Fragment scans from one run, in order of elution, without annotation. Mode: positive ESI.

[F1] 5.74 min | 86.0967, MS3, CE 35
83.097[19.2], 86.096[100.0]

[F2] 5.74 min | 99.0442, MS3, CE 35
58.769[96.6], 96.661[100.0]

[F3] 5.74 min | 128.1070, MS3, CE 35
81.946[92.5], 100.188[100.0]

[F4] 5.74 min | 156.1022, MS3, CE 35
50.043[75.6], 55.317[78.2], 55.549[86.4], 55.876[80.5], 56.814[77.0], 58.073[72.6], 66.580[73.0], 71.270[73.5], 82.748[78.4], 83.005[76.3], 108.517[72.6], 116.330[75.1], 120.980[78.4], 121.483[72.6], 122.184[81.2], 122.782[76.2], 148.185[100.0], 154.081[73.2]

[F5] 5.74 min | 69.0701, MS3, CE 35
51.741[76.0], 54.147[98.1], 54.965[100.0], 55.164[90.1], 56.157[75.2], 58.647[85.2], 62.754[79.9], 64.004[86.1], 65.091[97.6], 65.895[91.5], 66.721[80.9]

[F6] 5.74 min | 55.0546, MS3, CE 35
50.475[100.0], 51.636[88.4], 52.668[79.8]

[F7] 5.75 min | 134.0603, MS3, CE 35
77.039[2.3], 79.054[20.4], 89.115[1.3], 104.051[2.7], 105.034[22.5], 106.065[58.5], 107.050[2.5], 116.049[11.7], 134.060[100.0]

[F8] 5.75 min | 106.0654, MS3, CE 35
51.023[8.0], 77.039[100.0], 78.034[2.7], 79.054[53.7], 95.049[25.6], 106.065[92.1]

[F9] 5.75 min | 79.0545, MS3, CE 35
51.023[19.1], 53.039[4.6], 77.039[100.0], 79.054[36.2]

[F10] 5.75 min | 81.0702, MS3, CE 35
75.168[95.8], 78.145[90.9], 79.055[100.0]

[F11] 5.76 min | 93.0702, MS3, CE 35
50.099[43.6], 51.023[73.8], 77.039[100.0], 82.873[46.7]

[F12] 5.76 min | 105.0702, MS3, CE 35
77.039[100.0], 79.055[80.5], 86.808[61.5], 89.959[71.6], 105.070[84.0]

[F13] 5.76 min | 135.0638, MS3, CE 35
50.763[13.2], 67.622[10.5], 106.037[20.7], 107.068[54.2], 135.064[100.0]

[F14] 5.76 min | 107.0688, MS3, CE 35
54.350[7.9], 58.141[8.6], 61.486[8.6], 78.042[26.0], 79.055[22.4], 80.058[55.4], 91.055[10.9], 107.069[100.0]

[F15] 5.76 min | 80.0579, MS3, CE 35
51.023[17.9], 52.027[18.9], 67.124[11.2], 77.039[12.5], 78.042[100.0], 80.058[43.8]

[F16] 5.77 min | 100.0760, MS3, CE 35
55.055[11.9], 56.050[49.8], 73.888[9.6], 100.076[100.0]

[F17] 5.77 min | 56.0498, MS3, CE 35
56.050[100.0]

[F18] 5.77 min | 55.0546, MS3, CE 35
50.203[100.0], 53.066[89.4], 53.089[98.2]

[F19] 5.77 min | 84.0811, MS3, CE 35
55.055[5.8], 55.224[2.5], 56.050[41.6], 78.462[2.6], 82.066[7.5], 84.081[100.0]

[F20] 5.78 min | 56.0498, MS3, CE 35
50.393[96.2], 50.889[99.0], 52.209[100.0], 53.409[95.0], 53.572[79.4]

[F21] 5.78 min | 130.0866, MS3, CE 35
60.150[86.3], 64.679[98.2], 78.717[100.0], 79.976[92.6], 96.348[96.0]

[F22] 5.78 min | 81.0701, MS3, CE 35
54.161[99.4], 64.198[100.0]

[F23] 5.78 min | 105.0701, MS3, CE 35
77.301[100.0], 84.405[93.6]

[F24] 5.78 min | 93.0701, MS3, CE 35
54.716[81.8], 57.753[83.1], 57.833[100.0], 62.433[93.4], 72.615[82.5]

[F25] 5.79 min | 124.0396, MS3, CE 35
53.039[5.6], 53.156[5.2], 78.034[28.5], 80.050[55.3], 96.045[12.1], 124.040[100.0]

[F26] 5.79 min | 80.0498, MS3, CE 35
53.039[14.0], 73.833[2.0], 74.137[2.6], 80.050[100.0]

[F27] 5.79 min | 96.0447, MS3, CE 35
56.941[4.8], 68.050[10.0], 78.034[19.1], 83.120[4.3], 85.000[5.4], 96.045[100.0]

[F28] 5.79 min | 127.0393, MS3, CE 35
53.039[8.7], 55.018[4.4], 109.028[9.8], 127.039[100.0]

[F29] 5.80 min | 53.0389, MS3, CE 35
51.024[100.0]

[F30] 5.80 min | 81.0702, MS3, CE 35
53.039[100.0], 67.722[33.8], 79.055[56.2], 81.070[44.2]

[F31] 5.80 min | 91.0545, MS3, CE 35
52.404[5.9], 65.039[58.1], 91.054[100.0]

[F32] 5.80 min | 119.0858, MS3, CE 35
59.907[6.3], 88.225[6.8], 91.054[100.0], 99.932[8.1], 119.087[7.6]

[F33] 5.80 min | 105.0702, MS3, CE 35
76.043[52.2], 77.038[52.3], 79.055[52.5], 103.054[51.6], 105.070[100.0]

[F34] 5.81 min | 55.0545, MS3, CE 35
50.360[89.4], 51.921[90.9], 52.579[100.0]

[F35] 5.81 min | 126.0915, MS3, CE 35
55.054[100.0], 57.382[21.7], 117.955[21.4]

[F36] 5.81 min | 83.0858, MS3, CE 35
54.169[40.1], 55.054[100.0], 77.182[46.6], 78.906[42.3]

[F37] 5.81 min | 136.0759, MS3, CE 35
50.789[5.3], 61.972[4.8], 65.039[8.5], 77.039[100.0], 91.054[73.4], 93.058[9.3], 93.070[27.6], 95.049[27.2], 102.987[5.0], 108.081[11.4], 108.709[5.0], 136.076[47.9]

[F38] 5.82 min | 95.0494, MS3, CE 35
51.023[17.7], 74.922[12.9], 77.039[100.0], 95.050[71.2]

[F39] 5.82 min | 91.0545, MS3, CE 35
51.073[5.2], 52.475[4.4], 65.039[65.2], 67.186[5.2], 91.054[100.0]

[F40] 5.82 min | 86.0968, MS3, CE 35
68.820[100.0]

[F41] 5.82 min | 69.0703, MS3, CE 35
54.415[100.0]

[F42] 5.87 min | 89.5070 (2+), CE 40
50.328[3.3], 55.935[14.4], 72.044[7.8], 72.081[10.7], 72.937[100.0], 77.999[17.4], 87.005[21.1], 99.948[13.5], 107.980[3.7], 113.964[90.2], 122.820[3.5], 131.975[4.9], 136.473[4.6], 178.279[7.8]

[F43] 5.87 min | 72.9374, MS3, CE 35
55.935[46.6], 72.938[100.0]

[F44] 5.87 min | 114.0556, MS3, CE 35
103.304[100.0], 106.930[97.4]

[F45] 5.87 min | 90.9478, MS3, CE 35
65.278[100.0]

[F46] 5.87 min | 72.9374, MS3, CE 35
55.934[32.6], 56.260[22.9], 58.690[23.6], 72.937[100.0]

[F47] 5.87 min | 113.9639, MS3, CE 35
72.817[12.9], 72.937[100.0], 83.056[13.8]

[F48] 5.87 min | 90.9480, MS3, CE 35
62.441[41.2], 72.938[100.0]

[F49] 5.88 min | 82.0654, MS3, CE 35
52.408[64.6], 55.055[100.0], 82.066[77.9]

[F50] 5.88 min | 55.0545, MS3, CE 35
51.252[100.0]

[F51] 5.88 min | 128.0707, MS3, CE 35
68.617[100.0], 81.494[95.2]

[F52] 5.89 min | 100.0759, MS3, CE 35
56.050[41.9], 56.136[8.7], 59.942[9.0], 82.066[12.2], 100.076[100.0]

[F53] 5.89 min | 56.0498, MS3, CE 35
51.432[46.1], 52.541[51.0], 53.024[39.1], 53.261[35.7], 53.436[45.3], 54.224[41.9], 56.050[100.0]

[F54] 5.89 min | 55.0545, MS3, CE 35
50.086[96.6], 51.751[74.7], 52.237[100.0], 52.705[83.5], 52.890[92.2]

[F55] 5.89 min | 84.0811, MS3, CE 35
55.055[6.2], 56.050[34.5], 63.092[2.2], 69.058[2.2], 82.065[6.6], 84.081[100.0]

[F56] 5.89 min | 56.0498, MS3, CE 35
51.629[91.4], 51.916[83.4], 53.028[94.3], 53.606[100.0], 54.162[83.1]

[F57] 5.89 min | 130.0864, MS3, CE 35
84.081[98.6], 104.664[92.7], 116.505[100.0]

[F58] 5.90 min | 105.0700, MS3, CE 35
50.035[100.0], 50.117[96.5], 52.662[84.0], 64.150[84.5], 65.350[89.8], 65.411[93.9], 68.056[95.4], 74.001[91.6], 74.320[86.1], 74.935[78.8], 77.064[78.1], 78.086[86.7], 80.134[84.3], 82.426[90.7], 91.110[99.7], 102.540[77.2], 103.249[83.5], 105.071[94.4]

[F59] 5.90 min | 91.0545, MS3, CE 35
64.909[60.1], 91.055[100.0]

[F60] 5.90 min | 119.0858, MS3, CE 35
59.624[96.7], 119.085[100.0]

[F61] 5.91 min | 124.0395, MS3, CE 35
58.908[5.5], 70.484[5.3], 78.034[31.5], 80.049[42.8], 96.044[13.2], 103.657[4.5], 120.653[4.7], 124.039[100.0]

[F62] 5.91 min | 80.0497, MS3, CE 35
53.039[16.1], 80.050[100.0]

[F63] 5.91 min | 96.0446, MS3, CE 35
55.362[4.8], 66.043[4.3], 67.238[4.5], 68.050[10.4], 71.399[4.6], 78.034[13.6], 96.045[100.0]

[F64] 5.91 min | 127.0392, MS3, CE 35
52.083[3.4], 53.039[8.3], 53.330[3.2], 61.114[3.3], 64.935[3.1], 86.441[3.4], 109.029[10.4], 124.511[3.3], 127.039[100.0]

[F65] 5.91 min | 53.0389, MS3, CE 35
50.021[30.7], 51.023[100.0], 51.525[29.5], 53.038[41.1]

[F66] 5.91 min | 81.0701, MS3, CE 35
53.039[100.0], 69.967[32.6], 79.054[90.3], 81.070[50.7]

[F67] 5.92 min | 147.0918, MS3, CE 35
53.673[1.1], 59.435[1.4], 120.082[3.1], 131.075[1.6], 132.068[6.7], 132.651[1.1], 145.077[3.5], 147.092[100.0]

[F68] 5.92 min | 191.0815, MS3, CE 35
65.797[3.3], 78.487[3.7], 83.025[3.8], 91.055[12.1], 102.741[3.5], 115.612[3.4], 116.050[10.8], 118.066[67.1], 135.035[3.7], 145.076[55.3], 148.173[6.3], 173.071[69.5], 178.281[10.0], 191.081[100.0]

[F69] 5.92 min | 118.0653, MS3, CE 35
57.204[8.5], 65.039[24.8], 72.194[7.8], 81.535[9.1], 89.040[12.3], 90.046[9.3], 91.054[100.0], 116.050[48.6], 118.066[16.1]

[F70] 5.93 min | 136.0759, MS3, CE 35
65.039[8.9], 77.039[100.0], 91.055[83.6], 93.058[12.1], 93.070[31.7], 93.083[7.6], 95.050[37.0], 97.153[6.0], 102.165[6.7], 108.043[9.4], 108.081[14.3], 136.076[55.2]

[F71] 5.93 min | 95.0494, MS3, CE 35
61.673[15.1], 77.039[100.0], 79.632[16.8], 95.050[93.2]

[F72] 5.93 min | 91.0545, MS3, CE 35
57.117[5.7], 65.039[62.7], 68.668[7.0], 69.321[6.4], 87.333[7.3], 91.054[100.0]

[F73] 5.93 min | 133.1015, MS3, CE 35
105.070[100.0], 107.905[51.6], 129.815[57.9]

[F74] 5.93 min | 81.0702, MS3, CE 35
50.157[100.0], 73.954[96.4], 77.384[93.3]

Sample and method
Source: Homo sapiens
Mass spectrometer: Thermo Fusion Tribrid Orbitrap
Sample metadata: material: feces; extract: 80% methanol with 0.1% formic acid; treatment: defined diet; chromatography: Reversed phase; BEH C18 column (2.1 × 100 mm, 1.7 µm particle size; )
Study: Global profiling for human feces
